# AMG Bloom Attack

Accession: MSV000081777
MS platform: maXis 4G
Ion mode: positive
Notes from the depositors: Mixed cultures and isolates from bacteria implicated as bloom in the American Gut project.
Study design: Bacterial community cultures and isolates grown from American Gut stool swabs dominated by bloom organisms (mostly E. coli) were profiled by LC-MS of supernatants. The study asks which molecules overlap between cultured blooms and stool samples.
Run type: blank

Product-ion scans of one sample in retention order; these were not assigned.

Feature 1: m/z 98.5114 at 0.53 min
76.997 | 4.90; 77.995 | 4.59; 79.017 | 4.59
86.004 | 3.98; 87.002 | 100.00; 88.021 | 7.81
95.010 | 7.81; 96.008 | 64.01; 97.011 | 3.22

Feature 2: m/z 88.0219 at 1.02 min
75.944 | 25.69; 77.999 | 100.00; 82.996 | 29.36

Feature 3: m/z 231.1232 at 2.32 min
102.971 | 8.89; 131.054 | 4.91; 141.043 | 7.06
148.082 | 5.83; 149.072 | 6.44; 158.069 | 22.08
159.074 | 6.75; 168.046 | 8.59; 174.990 | 10.13
178.970 | 6.44; 180.021 | 11.35; 181.104 | 4.91
186.062 | 7.98; 201.012 | 5.83; 203.094 | 38.35
208.924 | 7.06; 211.150 | 5.83; 231.124 | 100.00

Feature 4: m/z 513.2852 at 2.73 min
84.077 | 12.54; 86.094 | 16.88; 120.078 | 28.39
148.057 | 12.79; 171.150 | 29.93; 172.152 | 13.81
196.978 | 9.21; 211.066 | 9.46; 227.097 | 9.21
245.114 | 100.00; 246.102 | 12.02; 247.110 | 12.79
319.055 | 9.46; 323.227 | 9.97; 342.180 | 11.00
455.252 | 16.63; 456.276 | 9.21; 472.296 | 11.00

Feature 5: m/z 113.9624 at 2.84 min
90.944 | 35.25; 91.948 | 11.01; 108.957 | 20.26
113.965 | 100.00

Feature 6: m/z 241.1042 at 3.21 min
76.927 | 8.18; 104.963 | 5.00; 120.080 | 8.18
126.983 | 10.00; 150.954 | 9.09; 155.083 | 10.46
159.999 | 13.64; 160.030 | 12.73; 177.099 | 9.55
194.021 | 9.55; 197.127 | 9.55; 212.096 | 8.64
216.931 | 13.64; 217.098 | 9.09; 226.182 | 12.73
241.105 | 100.00

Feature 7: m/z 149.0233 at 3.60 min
91.052 | 6.17; 121.028 | 37.96; 134.032 | 6.79
139.018 | 9.26; 149.020 | 100.00

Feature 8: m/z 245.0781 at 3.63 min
74.928 | 8.02; 96.081 | 8.31; 98.053 | 10.60
120.082 | 8.59; 136.041 | 8.88; 154.072 | 5.44
162.000 | 9.17; 166.966 | 7.17; 168.140 | 7.45
170.062 | 9.17; 180.195 | 8.59; 195.024 | 8.02
205.016 | 9.74; 222.939 | 12.32; 226.177 | 4.58
235.950 | 10.03; 237.020 | 9.17; 245.078 | 100.00

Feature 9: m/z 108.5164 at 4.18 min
77.998 | 7.51; 86.006 | 9.07; 87.002 | 100.00
95.012 | 8.55; 96.009 | 61.67; 97.010 | 10.62
98.014 | 8.81; 105.014 | 8.29

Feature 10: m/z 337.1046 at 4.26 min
84.954 | 5.87; 90.978 | 5.38; 102.969 | 5.38
131.993 | 5.62; 183.021 | 7.34; 203.965 | 6.36
205.033 | 6.11; 213.979 | 9.53; 235.149 | 9.53
238.916 | 5.62; 257.060 | 5.87; 270.889 | 6.11
279.003 | 6.60; 285.126 | 6.11; 297.995 | 6.60
303.125 | 10.27; 331.118 | 17.36; 337.107 | 100.00

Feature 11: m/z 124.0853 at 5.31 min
84.916 | 3.92; 84.957 | 7.47; 106.073 | 9.97
108.043 | 7.47; 124.084 | 100.00

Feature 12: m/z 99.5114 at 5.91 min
88.008 | 25.00; 88.046 | 5.51; 97.008 | 100.00

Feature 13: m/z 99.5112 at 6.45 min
88.002 | 29.08; 96.001 | 11.74; 97.009 | 100.00
98.002 | 20.41

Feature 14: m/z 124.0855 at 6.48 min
80.056 | 4.03; 81.027 | 7.69; 84.948 | 8.79
106.071 | 7.69; 115.964 | 9.89; 117.940 | 8.06
124.086 | 100.00

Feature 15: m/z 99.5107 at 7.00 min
80.971 | 7.57; 88.003 | 28.42; 97.007 | 100.00
98.001 | 9.85

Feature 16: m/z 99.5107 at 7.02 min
76.929 | 8.92; 88.004 | 8.00; 97.009 | 100.00
98.006 | 8.92

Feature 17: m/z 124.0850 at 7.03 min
83.057 | 7.32; 106.069 | 4.32; 116.972 | 13.32
119.944 | 4.32; 124.086 | 100.00

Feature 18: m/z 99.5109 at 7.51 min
82.060 | 13.28; 83.994 | 14.94; 88.001 | 8.30
88.022 | 16.60; 97.008 | 100.00; 98.006 | 10.38

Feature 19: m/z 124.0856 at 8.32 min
83.060 | 4.35; 124.085 | 100.00

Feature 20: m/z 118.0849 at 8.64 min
76.924 | 6.23; 94.956 | 9.69; 101.069 | 7.96
112.947 | 8.31; 118.085 | 100.00

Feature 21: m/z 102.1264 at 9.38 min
101.069 | 15.22; 102.061 | 4.21; 102.126 | 100.00

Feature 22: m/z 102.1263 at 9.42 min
101.071 | 14.48; 102.126 | 100.00

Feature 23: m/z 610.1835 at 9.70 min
91.057 | 20.97; 149.044 | 30.00; 167.056 | 17.08
239.097 | 32.20; 281.292 | 19.02; 282.281 | 52.44
283.285 | 19.26; 285.007 | 21.95; 299.061 | 36.84
310.312 | 53.66; 355.071 | 100.00; 356.064 | 23.66
373.088 | 19.51; 489.064 | 17.32; 565.571 | 64.89
566.565 | 22.68; 577.124 | 17.81; 610.180 | 16.59

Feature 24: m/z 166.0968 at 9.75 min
122.085 | 5.70; 124.086 | 58.84; 137.103 | 6.96
148.087 | 6.01; 166.094 | 100.00

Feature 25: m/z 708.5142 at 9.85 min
251.047 | 12.37; 327.078 | 35.33; 328.077 | 5.34
383.141 | 24.19; 384.145 | 4.89; 439.203 | 44.58
440.204 | 7.87; 441.209 | 3.02; 495.265 | 76.66
496.271 | 22.14; 551.329 | 16.36; 552.330 | 7.42
607.389 | 28.42; 608.389 | 8.03; 663.454 | 100.00
664.457 | 40.92; 665.453 | 4.62; 708.515 | 10.71

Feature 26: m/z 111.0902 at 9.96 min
83.995 | 10.55; 88.005 | 9.28; 97.006 | 14.34
108.876 | 5.48; 111.091 | 100.00

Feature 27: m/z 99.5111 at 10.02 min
74.936 | 10.92; 78.998 | 15.70; 85.012 | 2.73
87.002 | 6.14; 88.004 | 61.08; 89.000 | 4.10
92.946 | 3.58; 93.001 | 4.61; 96.010 | 14.50
97.008 | 100.00; 97.059 | 4.78; 98.004 | 14.67

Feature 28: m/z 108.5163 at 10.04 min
76.985 | 6.01; 77.997 | 7.14; 78.998 | 3.88
80.931 | 2.63; 86.006 | 6.38; 86.946 | 2.63
87.003 | 75.83; 88.003 | 14.01; 93.959 | 3.38
94.984 | 4.00; 95.007 | 10.39; 96.008 | 100.00
97.008 | 25.78; 97.949 | 4.00; 98.013 | 16.39
99.012 | 4.38; 105.015 | 8.14; 106.015 | 25.15

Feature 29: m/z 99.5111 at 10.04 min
74.940 | 3.51; 87.005 | 2.93; 88.002 | 27.03
88.951 | 2.17; 90.986 | 2.23; 97.008 | 100.00
97.092 | 2.36; 98.006 | 9.75

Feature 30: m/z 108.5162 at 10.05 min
77.999 | 10.16; 86.006 | 16.16; 86.029 | 2.08
86.907 | 2.08; 87.003 | 100.00; 88.002 | 4.44
95.009 | 5.77; 96.007 | 78.08; 97.008 | 13.10
98.012 | 9.06; 105.013 | 7.73; 106.012 | 6.00

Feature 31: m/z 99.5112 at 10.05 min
74.935 | 2.83; 75.943 | 4.24; 77.998 | 5.97
78.996 | 7.06; 79.019 | 5.34; 87.004 | 35.79
88.001 | 35.64; 89.001 | 3.45; 89.939 | 5.18
90.946 | 8.01; 92.946 | 11.30; 93.002 | 3.14
96.007 | 45.36; 97.008 | 100.00; 98.006 | 6.44

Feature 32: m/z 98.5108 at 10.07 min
76.999 | 2.44; 77.997 | 4.16; 86.005 | 4.81
87.003 | 100.00; 88.003 | 3.23; 89.002 | 2.22
90.944 | 6.03; 92.943 | 2.22; 93.010 | 2.44
95.009 | 5.10; 96.008 | 92.09; 97.009 | 19.09

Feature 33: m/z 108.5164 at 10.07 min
77.982 | 2.28; 77.997 | 8.63; 86.006 | 5.39
87.003 | 93.99; 88.003 | 2.07; 89.937 | 2.69
95.010 | 4.42; 96.009 | 100.00; 97.009 | 3.80
104.991 | 2.07; 105.013 | 9.67; 106.010 | 2.07

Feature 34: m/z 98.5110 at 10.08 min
77.997 | 5.79; 79.015 | 2.11; 86.006 | 5.31
87.003 | 100.00; 88.002 | 3.34; 88.024 | 4.90
89.000 | 3.81; 90.951 | 2.11; 95.010 | 3.00
96.008 | 72.22; 97.009 | 14.78

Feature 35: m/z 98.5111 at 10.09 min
77.997 | 8.72; 86.006 | 6.48; 87.002 | 88.28
88.003 | 5.81; 95.009 | 6.70; 96.008 | 100.00
97.007 | 5.59

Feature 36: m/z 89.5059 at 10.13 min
77.997 | 5.88; 82.997 | 2.10; 86.005 | 9.61
86.951 | 2.04; 87.003 | 100.00; 88.004 | 2.76

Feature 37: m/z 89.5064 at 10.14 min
77.997 | 6.50; 86.005 | 2.99; 87.003 | 100.00
88.004 | 2.34

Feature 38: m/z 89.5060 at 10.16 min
77.000 | 2.71; 77.997 | 6.78; 87.003 | 100.00
87.066 | 2.80

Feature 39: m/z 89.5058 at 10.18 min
77.999 | 7.62; 86.005 | 4.43; 87.003 | 100.00

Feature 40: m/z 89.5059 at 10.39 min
77.999 | 10.28; 82.996 | 2.22; 84.002 | 3.10
86.005 | 10.99; 87.002 | 100.00; 88.004 | 4.43

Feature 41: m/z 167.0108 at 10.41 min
84.958 | 100.00; 85.963 | 8.11; 90.945 | 10.81
102.969 | 38.84; 121.985 | 8.78; 124.083 | 6.76
125.987 | 5.74; 130.966 | 10.81; 133.966 | 9.46
136.072 | 5.74; 137.966 | 7.43; 139.126 | 17.57
142.967 | 26.34; 143.993 | 31.08; 147.971 | 8.11
151.966 | 9.46; 152.964 | 8.45; 163.065 | 9.46

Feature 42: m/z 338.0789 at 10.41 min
130.987 | 12.95; 149.950 | 11.74; 156.980 | 11.33
167.113 | 10.53; 179.118 | 12.55; 232.831 | 10.53
240.983 | 12.95; 276.877 | 11.33; 293.875 | 11.33
300.040 | 12.15; 315.063 | 100.00; 315.855 | 12.15
316.064 | 12.95; 322.830 | 12.15; 331.112 | 14.58
331.851 | 13.77; 332.354 | 11.33; 336.082 | 10.53

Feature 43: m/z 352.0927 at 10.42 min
99.942 | 8.70; 125.032 | 8.40; 148.964 | 8.12
153.975 | 8.98; 158.968 | 8.98; 159.962 | 8.12
170.981 | 8.12; 181.026 | 9.56; 209.040 | 8.70
218.923 | 11.88; 225.004 | 8.12; 258.035 | 8.98
311.357 | 11.30; 329.008 | 8.98; 329.079 | 100.00
330.082 | 8.98; 330.364 | 10.72; 338.381 | 8.40

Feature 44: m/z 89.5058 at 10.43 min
77.983 | 5.48; 77.996 | 6.75; 86.006 | 10.34
87.003 | 100.00

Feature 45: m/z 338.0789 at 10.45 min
114.948 | 11.60; 160.974 | 10.40; 163.084 | 10.40
172.006 | 22.80; 195.077 | 10.40; 223.058 | 12.40
244.857 | 10.00; 267.045 | 22.80; 271.851 | 10.40
297.047 | 16.39; 297.366 | 11.20; 303.130 | 13.60
311.954 | 12.81; 315.063 | 100.00; 321.375 | 11.20
331.102 | 12.40; 333.083 | 11.60; 336.132 | 11.60

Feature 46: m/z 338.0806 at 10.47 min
126.127 | 13.46; 165.113 | 10.00; 167.111 | 16.15
199.017 | 12.30; 229.024 | 10.38; 244.017 | 12.30
249.025 | 20.00; 252.099 | 10.38; 265.041 | 16.15
271.068 | 11.92; 283.053 | 11.15; 289.877 | 16.92
295.884 | 16.54; 305.875 | 11.92; 315.064 | 100.00
316.071 | 29.61; 331.115 | 20.39; 332.867 | 11.92

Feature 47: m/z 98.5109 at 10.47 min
77.988 | 10.00; 78.072 | 5.16; 87.004 | 80.96
88.953 | 9.36; 90.948 | 6.77; 95.009 | 13.55
96.008 | 100.00; 97.003 | 11.61

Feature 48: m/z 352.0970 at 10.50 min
125.066 | 14.78; 139.117 | 12.32; 170.987 | 17.24
262.032 | 12.81; 279.853 | 21.68; 284.053 | 13.79
284.091 | 13.31; 285.044 | 14.78; 285.087 | 23.65
286.874 | 12.81; 287.029 | 14.78; 289.067 | 12.81
294.713 | 18.71; 311.063 | 20.20; 314.871 | 12.32
327.083 | 20.69; 329.080 | 100.00; 330.085 | 13.79

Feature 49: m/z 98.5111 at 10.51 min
87.004 | 100.00; 90.947 | 3.86; 96.008 | 78.66

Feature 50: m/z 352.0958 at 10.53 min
84.961 | 19.51; 138.972 | 13.66; 144.980 | 23.90
160.959 | 16.59; 185.985 | 25.37; 191.993 | 29.27
193.140 | 27.81; 199.969 | 16.10; 257.984 | 15.12
275.890 | 16.10; 286.092 | 17.08; 287.040 | 26.34
289.051 | 15.12; 293.876 | 16.59; 299.067 | 32.69
319.811 | 15.12; 327.709 | 19.02; 329.079 | 100.00

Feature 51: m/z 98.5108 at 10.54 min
86.006 | 5.17; 87.002 | 100.00; 96.008 | 67.82
97.009 | 18.40

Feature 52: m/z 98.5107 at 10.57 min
77.998 | 8.48; 87.002 | 100.00; 88.003 | 8.18
95.009 | 9.70; 96.008 | 90.28; 96.097 | 4.54

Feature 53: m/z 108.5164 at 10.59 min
77.997 | 8.69; 86.006 | 8.39; 87.002 | 100.00
87.074 | 9.28; 89.942 | 8.39; 96.007 | 83.25
97.011 | 14.97; 99.009 | 8.98; 105.013 | 27.86
106.016 | 7.78

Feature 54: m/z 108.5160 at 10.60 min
78.013 | 3.17; 80.053 | 2.87; 86.003 | 6.19
87.003 | 99.85; 87.054 | 3.78; 90.947 | 2.27
96.008 | 100.00; 98.020 | 4.08; 99.935 | 4.23
105.014 | 22.06

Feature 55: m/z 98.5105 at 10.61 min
86.008 | 13.28; 86.909 | 9.77; 86.921 | 14.06
87.004 | 100.00; 94.992 | 8.98; 95.010 | 16.02
96.009 | 71.48; 97.010 | 19.14

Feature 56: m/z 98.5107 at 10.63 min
77.000 | 8.18; 77.997 | 5.01; 80.973 | 5.01
87.003 | 79.15; 96.007 | 100.00; 97.008 | 7.39

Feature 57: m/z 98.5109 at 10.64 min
77.995 | 10.17; 86.004 | 10.51; 87.002 | 41.70
95.010 | 32.20; 96.006 | 100.00; 97.006 | 12.54

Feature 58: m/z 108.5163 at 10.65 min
78.000 | 6.62; 82.995 | 6.03; 86.004 | 4.47
87.004 | 100.00; 90.948 | 6.62; 95.011 | 19.65
96.006 | 43.19; 97.011 | 6.23; 98.014 | 6.62
99.945 | 2.92; 105.013 | 11.09

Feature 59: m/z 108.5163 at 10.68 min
77.032 | 7.40; 77.983 | 11.83; 77.998 | 6.81
81.032 | 5.62; 85.999 | 3.25; 87.004 | 65.97
87.110 | 5.92; 95.013 | 8.28; 96.007 | 100.00
96.102 | 7.69; 97.011 | 6.81; 105.013 | 23.96

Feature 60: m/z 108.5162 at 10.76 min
78.001 | 36.57; 80.055 | 8.37; 82.997 | 12.78
86.006 | 11.46; 87.002 | 92.53; 90.945 | 8.37
95.011 | 23.79; 96.007 | 100.00; 99.014 | 27.76
99.946 | 8.81; 104.013 | 11.46

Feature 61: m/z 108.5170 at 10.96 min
77.996 | 14.49; 85.007 | 7.10; 86.001 | 9.94
87.002 | 100.00; 88.933 | 10.51; 95.010 | 15.05
96.007 | 56.84; 105.016 | 8.24

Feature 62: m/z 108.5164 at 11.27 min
87.002 | 100.00; 88.008 | 9.06; 96.006 | 74.51
96.131 | 3.40; 99.946 | 8.50; 104.034 | 8.22
105.014 | 15.30

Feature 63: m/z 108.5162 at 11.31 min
78.004 | 8.87; 82.994 | 4.72; 86.004 | 12.83
87.001 | 82.47; 90.946 | 8.68; 95.959 | 2.08
96.008 | 100.00; 98.011 | 5.47

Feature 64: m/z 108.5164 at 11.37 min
77.000 | 11.35; 85.006 | 10.08; 86.006 | 11.35
87.002 | 82.37; 95.010 | 17.22; 96.009 | 100.00

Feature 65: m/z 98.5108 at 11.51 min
87.003 | 100.00; 90.947 | 16.82; 96.008 | 43.75
97.010 | 12.02

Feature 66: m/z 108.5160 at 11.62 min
77.002 | 7.42; 78.995 | 8.61; 86.008 | 16.50
87.003 | 100.00; 88.003 | 3.83; 90.945 | 2.63
96.008 | 94.48; 99.013 | 10.05; 105.015 | 21.29

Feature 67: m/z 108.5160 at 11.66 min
76.999 | 13.39; 77.998 | 9.20; 86.005 | 13.39
87.002 | 100.00; 88.004 | 10.88; 95.009 | 20.51
96.011 | 35.16; 97.010 | 35.16; 99.934 | 10.46
105.012 | 39.33

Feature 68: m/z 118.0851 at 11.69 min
74.936 | 4.44; 78.930 | 5.00; 92.942 | 7.22
93.958 | 5.55; 95.947 | 7.50; 104.936 | 4.72
113.951 | 3.61; 118.084 | 100.00

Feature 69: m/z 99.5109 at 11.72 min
87.003 | 24.10; 88.002 | 43.16; 90.946 | 11.87
94.013 | 10.07; 96.008 | 46.04; 97.009 | 100.00
98.009 | 12.23

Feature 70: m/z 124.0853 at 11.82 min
83.056 | 7.42; 92.943 | 3.84; 106.071 | 6.40
116.978 | 5.37; 119.956 | 5.37; 124.086 | 100.00

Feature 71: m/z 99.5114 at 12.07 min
74.942 | 8.64; 77.992 | 10.63; 78.996 | 10.96
83.998 | 10.63; 86.997 | 6.98; 88.003 | 18.27
97.009 | 100.00

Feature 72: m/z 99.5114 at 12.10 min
88.005 | 24.63; 88.998 | 7.49; 92.947 | 4.11
97.008 | 100.00; 98.003 | 11.35

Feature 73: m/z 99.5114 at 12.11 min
76.928 | 3.31; 87.000 | 12.08; 88.003 | 34.89
88.069 | 2.53; 88.998 | 10.53; 96.005 | 7.02
97.008 | 100.00; 98.004 | 21.64

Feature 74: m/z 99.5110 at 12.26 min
87.003 | 21.77; 87.991 | 5.91; 88.003 | 10.33
94.027 | 9.59; 96.009 | 40.60; 97.008 | 100.00
